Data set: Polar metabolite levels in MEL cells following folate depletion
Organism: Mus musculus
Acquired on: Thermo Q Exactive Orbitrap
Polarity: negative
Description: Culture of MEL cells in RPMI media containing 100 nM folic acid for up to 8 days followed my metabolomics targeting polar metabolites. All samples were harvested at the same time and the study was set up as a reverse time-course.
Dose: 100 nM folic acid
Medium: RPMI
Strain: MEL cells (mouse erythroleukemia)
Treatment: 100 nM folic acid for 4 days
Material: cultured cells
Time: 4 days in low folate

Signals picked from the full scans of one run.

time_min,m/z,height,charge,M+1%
6.73,99.045,3.0e4,-,-
6.75,125.900,5.8e4,-,-
6.75,396.116,4.1e4,-,-
6.75,185.119,3.4e4,-,-
6.75,307.156,2.6e4,-,-
6.75,197.007,2.4e4,-,-
6.77,164.979,4.6e4,-,-
6.77,238.128,3.7e4,-,-
6.80,150.042,2.1e5,-,-
6.80,272.039,6.5e4,-,-
6.80,123.057,3.2e4,-,-
6.80,170.083,2.6e4,-,-
6.82,127.004,7.2e4,-,-
6.82,236.106,3.7e4,-,-
6.82,204.971,2.8e4,-,-
6.82,351.114,2.5e4,-,-
6.85,156.944,2.6e4,-,-
6.85,270.253,2.5e4,-,-
6.87,109.030,2.5e4,-,-
6.90,182.989,7.3e4,-,-
6.90,185.083,3.8e4,-,-
6.92,118.005,4.0e4,-,-
6.92,293.035,4.0e4,-,-
6.94,117.005,2.3e5,-,-
6.94,243.063,1.3e5,-,-
6.94,129.025,8.4e4,-,-
6.94,207.013,3.8e4,-,-
6.94,125.036,3.8e4,-,-
6.94,144.067,2.8e4,-,-
6.97,254.005,6.1e4,-,-
6.97,250.145,2.8e4,-,-
6.97,258.922,2.8e4,-,-
6.97,151.052,2.5e4,-,-
6.99,417.573,4.4e4,-,-
6.99,281.151,2.8e4,-,-
7.02,129.015,6.9e4,-,-
7.02,234.984,6.5e4,-,-
7.02,251.017,3.2e4,-,-
7.02,185.155,2.8e4,-,-
7.06,129.039,2.3e5,-,-
